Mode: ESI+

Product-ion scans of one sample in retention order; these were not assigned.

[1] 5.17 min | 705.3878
ProductMz	Rel. Int.
705.3837	100
703.4200	30
702.3998	19
199.1302	13
702.9175	13
201.1098	11
703.3607	11
701.9250	10
133.0854	9
195.0996	8

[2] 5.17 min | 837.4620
ProductMz	Rel. Int.
837.4601	100
833.5011	8
835.4783	6
834.4916	4
89.0575	2
246.1432	2
335.1934	2
408.1867	2
834.3874	2
148.0800	2

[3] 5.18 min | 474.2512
ProductMz	Rel. Int.
474.2511	100
133.0838	24
471.2481	21
121.0638	17
105.0691	15
165.0960	14
177.1134	13
131.0743	10
422.2001	9
137.1360	8

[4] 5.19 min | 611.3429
ProductMz	Rel. Int.
611.3400	100
609.3345	35
608.3132	11
608.3618	10
579.3234	9
595.3066	9
199.1351	9
133.0833	8
597.3354	7
437.2172	7

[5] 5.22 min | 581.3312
ProductMz	Rel. Int.
581.3278	100
579.3419	63
578.3295	23
578.8229	17
133.0899	15
139.1097	12
579.2799	12
95.0858	10
543.3591	10
563.3284	10

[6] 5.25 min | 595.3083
ProductMz	Rel. Int.
595.3104	100
593.3272	34
593.3664	18
592.3212	17
423.2041	8
322.1811	6
145.0826	6
227.1227	5
337.2365	5
407.2113	5

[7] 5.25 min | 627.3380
ProductMz	Rel. Int.
624.0372	100
625.3195	92
227.1284	51
609.3195	46
439.2310	45
401.2131	27
125.0956	26
209.1166	26
171.1037	25
215.1287	23

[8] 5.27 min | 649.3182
ProductMz	Rel. Int.
649.3169	100
647.3754	27
647.4050	26
646.4238	18
647.3379	18
646.3792	17
249.1107	13
215.1230	11
157.0851	11
125.0969	9

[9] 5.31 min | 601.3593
ProductMz	Rel. Int.
599.3737	100
583.3386	19
567.3171	19
581.3411	18
413.2522	17
227.1293	16
154.0843	14
125.0979	14
417.2241	13
598.3408	13

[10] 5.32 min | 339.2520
ProductMz	Rel. Int.
339.2491	100
337.2426	18
193.1118	11
269.1237	11
261.1947	10
238.1082	9
277.2081	8
99.0784	8
293.0856	8
135.0751	8

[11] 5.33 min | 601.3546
ProductMz	Rel. Int.
599.3768	100
599.3132	35
227.1228	25
598.3344	20
395.2431	19
415.2241	15
142.0842	15
177.1162	15
253.1505	15
89.0583	13

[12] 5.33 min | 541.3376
ProductMz	Rel. Int.
399.2398	100
539.3150	89
227.1269	67
369.2292	61
538.4329	55
521.3453	47
89.0582	39
538.3203	37
523.3241	36
153.0903	31

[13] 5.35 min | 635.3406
ProductMz	Rel. Int.
635.3430	100
633.3629	23
632.3662	17
633.3162	12
249.1096	8
133.0865	8
409.2241	7
632.8624	6
601.3649	4
199.1291	4

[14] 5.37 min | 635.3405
ProductMz	Rel. Int.
635.3405	100
633.3671	36
632.3571	20
475.2335	15
632.8575	8
249.1098	6
232.1352	5
177.1103	5
633.4154	5
227.1292	5

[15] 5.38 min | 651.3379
ProductMz	Rel. Int.
651.3361	100
649.3615	48
649.4411	26
648.4141	25
215.1252	14
465.2523	13
177.1108	12
191.1097	12
368.1832	12
635.7522	10

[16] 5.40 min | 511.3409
ProductMz	Rel. Int.
511.3357	100
509.3072	19
508.2748	6
137.1311	5
509.3574	5
165.0909	5
135.1191	4
167.1066	4
223.0678	4
346.2059	4

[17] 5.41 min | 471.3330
ProductMz	Rel. Int.
471.3295	100
469.3163	15
469.2930	12
454.3487	12
453.3177	10
453.3492	7
468.3268	7
405.1636	7
469.2342	7
451.3318	6

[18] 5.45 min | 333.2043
ProductMz	Rel. Int.
333.2020	100
331.3493	15
315.1987	14
281.2500	12
229.0805	11
269.1436	10
150.1022	9
331.1859	9
213.0410	9
218.0610	9

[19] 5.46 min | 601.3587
ProductMz	Rel. Int.
583.3504	100
227.1284	92
415.2311	91
413.2567	84
584.3456	67
125.0948	66
215.1254	66
598.3529	65
397.2249	63
599.3549	59

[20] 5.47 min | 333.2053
ProductMz	Rel. Int.
333.2012	100
85.0663	15
331.1869	14
271.1630	12
303.2297	9
173.0947	8
227.1068	8
262.1433	8
325.1889	8
224.1044	7

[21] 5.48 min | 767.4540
ProductMz	Rel. Int.
767.4615	100
765.4498	38
764.4579	17
763.4259	15
764.4127	14
764.9411	13
227.1306	11
215.1237	8
579.3432	8
171.1002	7

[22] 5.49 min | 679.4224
ProductMz	Rel. Int.
679.4200	100
677.3943	41
676.3987	25
677.8992	9
675.9183	8
159.0789	8
249.1518	8
676.9014	7
457.2306	7
155.1044	7

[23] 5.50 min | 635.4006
ProductMz	Rel. Int.
635.3976	100
633.3594	39
632.3516	15
333.2027	9
203.1385	9
437.2162	8
447.2655	6
517.2809	6
632.8619	6
147.1103	5

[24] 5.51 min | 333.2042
ProductMz	Rel. Int.
333.1997	100
229.0936	11
269.0865	9
227.0707	8
163.0741	7
195.0880	7
227.2463	7
260.1248	7
178.1242	6
301.1553	6

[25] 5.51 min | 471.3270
ProductMz	Rel. Int.
471.3299	100
469.3139	29
319.2252	6
468.3020	5
451.3062	4
277.2172	4
235.1326	4
125.0607	4
357.3018	4
133.0856	4

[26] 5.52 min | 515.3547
ProductMz	Rel. Int.
515.3564	100
513.3397	22
513.2725	4
512.3269	3
477.3179	2
319.2280	2
217.1483	2
89.0568	2
105.0702	2
321.2436	2

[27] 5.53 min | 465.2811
ProductMz	Rel. Int.
465.2789	100
89.0594	16
463.3041	15
463.2648	14
129.0494	11
302.1816	10
463.3504	10
107.0855	9
243.1202	9
397.7300	9

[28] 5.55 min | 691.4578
ProductMz	Rel. Int.
691.4595	100
689.4268	23
689.3813	22
689.8953	11
688.4378	9
215.1279	9
688.8840	8
688.4072	8
687.4304	7
87.0429	7

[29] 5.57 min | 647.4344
ProductMz	Rel. Int.
647.4295	100
645.4077	83
645.3511	51
644.3867	30
199.1315	29
259.1740	22
610.4240	21
99.0801	19
627.4326	17
159.0807	17

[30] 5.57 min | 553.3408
ProductMz	Rel. Int.
553.3359	100
551.3145	30
329.1965	11
161.1341	10
193.1209	9
227.1304	9
145.1009	9
261.2223	8
387.2585	8
550.3800	8

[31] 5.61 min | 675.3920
ProductMz	Rel. Int.
673.3972	100
671.9093	84
125.0943	80
672.4462	76
672.3875	70
673.4529	60
215.1305	56
637.4287	56
491.3110	51
199.1358	49

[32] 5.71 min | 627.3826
ProductMz	Rel. Int.
627.3858	100
624.0300	52
625.3692	39
307.2585	24
624.8709	19
624.3928	16
625.3154	16
133.0872	15
89.0604	14
215.1262	12

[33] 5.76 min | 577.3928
ProductMz	Rel. Int.
577.3934	100
575.2868	20
133.0855	14
575.3512	12
307.2587	8
89.0614	8
575.4050	8
151.1175	6
125.0953	5
574.3282	4

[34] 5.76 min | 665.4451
ProductMz	Rel. Int.
665.4434	100
663.3348	70
307.2628	14
663.4012	10
89.0592	10
133.0846	7
85.0640	5
543.3785	5
544.3940	5
335.2153	5

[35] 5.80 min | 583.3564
ProductMz	Rel. Int.
583.3569	100
307.2618	26
581.3461	26
580.8510	13
133.0873	13
580.3487	10
563.3569	8
581.8401	8
571.8524	6
432.2368	5

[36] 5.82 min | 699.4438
ProductMz	Rel. Int.
699.4410	100
697.4242	52
605.4200	20
696.4099	20
199.1291	14
207.0517	13
307.2623	13
697.9321	13
133.0874	12
101.0604	12

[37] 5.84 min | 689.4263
ProductMz	Rel. Int.
687.4065	100
689.4196	98
483.3040	67
686.4014	55
465.2970	46
606.4262	42
89.0604	40
93.0729	35
671.4036	34
151.1084	32

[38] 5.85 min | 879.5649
ProductMz	Rel. Int.
879.5654	100
877.4424	12
781.5274	11
877.4875	10
877.5460	9
876.5110	8
875.4700	6
233.0640	5
782.5161	5
399.2388	4

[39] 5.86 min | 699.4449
ProductMz	Rel. Int.
699.4424	100
697.4107	45
696.4107	28
605.4249	26
696.8952	14
697.8906	10
308.2506	9
143.1048	9
133.0851	9
695.4221	9

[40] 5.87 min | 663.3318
ProductMz	Rel. Int.
663.3359	100
661.3968	23
543.3822	16
660.4156	10
177.1122	7
351.2107	5
643.4186	5
267.1494	5
323.2545	5
215.0986	5

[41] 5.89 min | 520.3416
ProductMz	Rel. Int.
520.3436	100
184.0745	50
517.3101	30
517.8312	24
104.1091	18
263.2362	16
517.3633	15
307.2674	14
307.2412	12
499.3290	11

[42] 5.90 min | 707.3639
ProductMz	Rel. Int.
707.3632	100
705.4129	13
704.3987	7
705.4700	6
587.4121	6
703.4586	4
588.4188	4
137.0962	4
215.1337	4
606.4468	3

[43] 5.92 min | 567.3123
ProductMz	Rel. Int.
567.3120	100
565.3477	46
565.2980	33
379.2040	18
307.2592	14
564.3097	13
564.8113	12
308.2633	10
380.2171	9
135.1195	9

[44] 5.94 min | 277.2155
ProductMz	Rel. Int.
277.2161	100
151.1142	15
133.1017	11
253.0942	10
97.1013	9
105.0680	8
153.0950	8
186.0886	8
151.0760	8
171.1113	8

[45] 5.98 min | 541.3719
ProductMz	Rel. Int.
541.3692	100
538.3262	18
539.3419	17
539.3824	7
323.2612	7
538.8174	7
383.2052	7
307.2617	6
97.1027	5
357.2352	5

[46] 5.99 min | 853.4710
ProductMz	Rel. Int.
853.4695	100
849.5079	9
849.5516	7
850.5150	7
851.4938	6
851.5560	6
419.2282	3
89.0583	3
215.0865	2
850.4429	2

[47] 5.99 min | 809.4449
ProductMz	Rel. Int.
809.4431	100
805.5250	13
806.5315	12
807.4929	8
807.4271	5
199.0945	4
155.0692	4
806.9550	3
479.2493	3
331.1731	3

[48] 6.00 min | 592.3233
ProductMz	Rel. Int.
592.3213	100
105.0680	31
589.3107	24
590.3217	22
590.3775	13
589.8409	11
307.2599	11
133.0866	10
589.3774	7
121.0996	7

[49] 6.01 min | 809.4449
ProductMz	Rel. Int.
809.4412	100
805.5224	37
806.5303	20
807.4759	16
807.5321	12
307.2665	6
806.4009	5
805.4339	4
807.4179	4
806.9425	3

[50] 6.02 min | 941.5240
ProductMz	Rel. Int.
941.5220	100
937.5980	5
171.0636	2
938.5792	2
507.2735	2
939.5499	2
271.1524	1
287.1497	1
523.2735	1
226.1284	1

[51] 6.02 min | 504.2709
ProductMz	Rel. Int.
504.2690	100
105.0703	39
501.2617	26
501.7560	21
307.2636	19
502.2682	17
133.0840	11
397.1650	9
456.2043	8
177.1169	8

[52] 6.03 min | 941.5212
ProductMz	Rel. Int.
941.5218	100
937.5992	13
938.6102	5
938.5566	4
939.6108	3
939.5635	2
307.2638	2
567.2902	2
938.4976	2
331.1752	2

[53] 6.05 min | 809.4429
ProductMz	Rel. Int.
809.4460	100
805.5240	11
806.5240	6
807.4791	3
231.1239	3
213.1097	2
807.5323	2
287.1499	2
271.1484	2
463.2537	2

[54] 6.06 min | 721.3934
ProductMz	Rel. Int.
721.3923	100
718.4811	16
717.4747	12
719.4676	8
719.4280	5
307.2642	3
227.1277	2
303.1430	2
177.1270	2
89.0637	2

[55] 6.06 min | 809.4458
ProductMz	Rel. Int.
809.4427	100
805.5246	31
806.5328	28
807.5095	8
807.4478	6
469.3722	5
231.1207	4
806.4178	4
805.9695	4
307.2597	4

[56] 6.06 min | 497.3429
ProductMz	Rel. Int.
497.3429	100
227.1983	9
495.3317	8
494.7899	6
228.2083	4
89.0602	4
184.0666	3
105.0706	3
494.3050	3
97.1031	2

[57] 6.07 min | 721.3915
ProductMz	Rel. Int.
721.3921	100
717.4775	44
718.4781	41
719.4780	14
719.4193	10
307.2614	5
375.2010	5
718.9244	4
719.3533	4
215.0923	3

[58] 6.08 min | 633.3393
ProductMz	Rel. Int.
633.3406	100
630.4261	80
629.4233	22
631.4299	18
307.2633	17
631.3428	7
133.0858	5
335.1187	5
629.4708	4
89.0601	4

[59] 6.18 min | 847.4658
ProductMz	Rel. Int.
847.4636	100
591.2230	11
845.0088	9
845.5367	7
844.4944	6
429.1687	6
843.5235	5
659.3630	5
497.3111	5
845.4491	4

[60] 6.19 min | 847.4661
ProductMz	Rel. Int.
847.4686	100
844.5052	21
845.5194	16
845.4791	15
591.2290	12
659.3577	10
215.1279	9
843.5452	8
243.0795	8
263.0801	8

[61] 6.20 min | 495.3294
ProductMz	Rel. Int.
495.3285	100
184.0741	20
493.3179	8
493.2876	5
104.1078	3
135.1147	3
492.3275	2
227.1321	2
475.2853	2
478.3314	2

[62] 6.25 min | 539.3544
ProductMz	Rel. Int.
539.3541	100
536.3228	6
537.3391	5
536.8154	3
307.2633	3
325.2780	3
89.0593	2
133.0872	2
346.2076	2
457.3457	2

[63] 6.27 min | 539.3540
ProductMz	Rel. Int.
539.3557	100
537.3412	5
536.3274	4
537.2943	2
309.2902	2
537.8248	2
87.0404	2
245.2283	2
307.2716	1
457.3566	1

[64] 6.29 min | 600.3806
ProductMz	Rel. Int.
600.3773	100
597.3704	21
133.0863	8
597.8954	8
177.1109	8
598.3680	7
598.3957	6
89.0583	6
589.8897	5
221.1363	5

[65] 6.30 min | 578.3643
ProductMz	Rel. Int.
578.3636	100
575.4106	15
89.0598	7
575.8887	7
576.3882	7
133.0853	6
575.3547	5
177.1122	4
221.1383	4
575.8569	4

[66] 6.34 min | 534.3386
ProductMz	Rel. Int.
534.3370	100
531.3870	41
532.3886	12
89.0607	8
531.3295	6
188.1011	6
166.0896	6
133.0878	5
532.3297	5
531.8379	5

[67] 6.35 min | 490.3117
ProductMz	Rel. Int.
490.3128	100
487.3011	11
487.3596	11
487.8029	7
89.0605	7
488.3665	6
133.0856	5
177.1113	4
488.3089	3
479.3192	3

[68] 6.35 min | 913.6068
ProductMz	Rel. Int.
913.6072	100
909.6586	2
910.6529	1
89.0595	1
911.5037	1
117.0883	1

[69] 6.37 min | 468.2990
ProductMz	Rel. Int.
468.2981	100
133.0855	9
465.7917	8
465.2932	8
89.0599	7
466.2924	5
177.1112	4
283.1790	4
102.0667	4
166.0882	3

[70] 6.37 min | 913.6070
ProductMz	Rel. Int.
913.6070	100
909.6532	3
910.6520	2
911.5033	2
910.5068	1
910.5568	1
909.5524	1
911.0320	1
912.0303	1
909.4730	1

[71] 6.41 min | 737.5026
ProductMz	Rel. Int.
737.5015	100

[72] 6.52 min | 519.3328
ProductMz	Rel. Int.
519.3327	100
517.3711	64
133.0841	10
516.3214	9
89.0583	7
516.8262	7
177.1124	4
169.1926	4
221.1350	4
325.2740	3

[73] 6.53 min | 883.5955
ProductMz	Rel. Int.
883.5961	100
881.5577	3
879.6419	1
880.6636	1
133.0879	1
879.5273	1
293.2135	1
215.1360	1
167.1001	1
227.1306	1

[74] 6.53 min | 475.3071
ProductMz	Rel. Int.
473.3440	100
475.3082	64
89.0585	9
133.0846	8
177.1129	7
472.2985	6
325.2751	6
199.1238	5
472.7915	4
85.1024	4

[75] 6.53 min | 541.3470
ProductMz	Rel. Int.
541.3466	100
89.0606	11
133.0870	11
538.8323	10
177.1131	8
538.3326	7
539.3461	7
245.1381	3
539.4221	3
85.0977	3

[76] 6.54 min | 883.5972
ProductMz	Rel. Int.
883.5950	100
879.6342	2
880.5419	2
881.5458	2
880.6423	1
879.5360	1
215.1273	1
881.1756	1
881.0251	1
880.0269	1

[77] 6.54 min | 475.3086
ProductMz	Rel. Int.
475.3064	100
473.3474	70
89.0585	19
133.0857	18
325.2730	11
472.3032	11
472.8011	9
177.1097	5
99.1136	5
175.1109	4

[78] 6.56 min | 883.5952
ProductMz	Rel. Int.
883.5963	100
879.6356	2
881.5200	1
879.5629	1
880.5065	1
880.5511	1
880.6375	1
881.5681	1
125.0987	1
215.1218	1

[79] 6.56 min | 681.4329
ProductMz	Rel. Int.
681.4317	100
678.4832	46
677.4804	32
679.4839	19
679.4208	10
678.4117	5
493.3237	5
133.0863	4
89.0610	3
177.1117	3

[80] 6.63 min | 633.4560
ProductMz	Rel. Int.
633.4550	100
631.4326	3
89.0610	3
630.4163	2
177.1096	2
147.1024	1
315.2900	1
143.1039	1
169.1946	1
437.3292	1

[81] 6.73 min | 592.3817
ProductMz	Rel. Int.
592.3806	100
589.4274	90
590.4303	35
133.0855	11
89.0592	5
589.8880	5
590.3683	4
85.1005	3
177.1133	3
221.1394	3

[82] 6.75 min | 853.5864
ProductMz	Rel. Int.
853.5855	100
851.5363	2
849.6196	1
850.4872	1
89.0605	1
277.2213	1
199.1235	1
227.2012	1
850.5646	1
245.1395	1

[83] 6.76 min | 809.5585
ProductMz	Rel. Int.
809.5581	100
807.5355	2
805.5889	2
805.5042	1
807.4511	1
177.1113	1
184.0759	1
215.1283	1
227.2049	1
806.6171	1

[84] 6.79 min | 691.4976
ProductMz	Rel. Int.
691.4965	100
687.9420	15
688.4432	8
687.4410	3
688.9413	3
689.4500	1
689.5242	1
89.0560	1
133.0848	1
125.0979	1

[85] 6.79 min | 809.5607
ProductMz	Rel. Int.
809.5592	100
805.6096	2
807.5299	1
806.4915	1
275.2028	1
270.3153	1
806.0166	1

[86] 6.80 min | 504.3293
ProductMz	Rel. Int.
504.3263	100
501.3774	77
502.3809	32
89.0600	20
501.3277	11
133.0843	10
177.1107	9
501.8186	7
221.1407	4
155.0992	3

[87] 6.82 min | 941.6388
ProductMz	Rel. Int.
941.6376	100
937.6816	2
938.6888	1
939.6383	1
937.5930	1
937.5432	1

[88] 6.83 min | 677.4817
ProductMz	Rel. Int.
677.4811	100
675.4508	1
271.2664	1
673.9181	1
133.0846	1
232.1250	1
89.0609	1
663.4391	1
184.0717	1
674.5179	1

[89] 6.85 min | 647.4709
ProductMz	Rel. Int.
647.4709	100
643.9152	22
644.4150	16
644.9180	4
89.0608	3
645.4208	3
645.4505	2
177.1149	1
643.4116	1
284.2715	1

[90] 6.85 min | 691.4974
ProductMz	Rel. Int.
691.4970	100
687.9424	10
688.4460	5
688.9472	3
89.0598	2
689.4718	2
687.4370	2
133.0844	1
283.2660	1
284.2663	1

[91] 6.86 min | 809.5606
ProductMz	Rel. Int.
809.5587	100
805.6062	1
805.5109	1
807.5409	1
133.0871	1
806.6083	1
89.0603	1

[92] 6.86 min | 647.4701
ProductMz	Rel. Int.
647.4706	100
643.9158	22
644.4150	14
644.9205	4
89.0606	2
645.4392	2
283.2645	2
133.0875	2
177.1147	1
644.3488	1

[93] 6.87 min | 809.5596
ProductMz	Rel. Int.
809.5591	100
805.6152	1
807.5382	1
806.6166	1
805.5186	1
807.4868	1
806.4828	1

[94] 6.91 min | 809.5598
ProductMz	Rel. Int.
809.5594	100
805.6102	1
805.5157	1
807.5177	1
807.5369	1
807.4422	1
807.6052	1
89.0590	1
806.0120	1
806.6172	1

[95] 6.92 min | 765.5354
ProductMz	Rel. Int.
765.5333	100
762.4916	1
763.5094	1
89.0588	1
762.5828	1
761.4825	1

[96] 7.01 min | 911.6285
ProductMz	Rel. Int.
911.6267	100
907.5934	7
908.5987	4
909.6068	2
907.6723	1
89.0572	1
133.0857	1
283.2609	1

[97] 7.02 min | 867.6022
ProductMz	Rel. Int.
867.6016	100
864.5770	3
863.5646	2
865.5790	2
863.6454	1
227.1287	1

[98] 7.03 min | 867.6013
ProductMz	Rel. Int.
867.6000	100
863.5714	4
864.5724	2
865.5835	2
863.6523	1
864.6485	1

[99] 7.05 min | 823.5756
ProductMz	Rel. Int.
823.5746	100
819.5452	2
820.5376	2
819.6176	1
821.5497	1
820.6201	1

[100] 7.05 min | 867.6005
ProductMz	Rel. Int.
867.6014	100
863.5718	3
864.5703	3
865.5784	2
863.6420	1
864.6573	1
89.0574	1
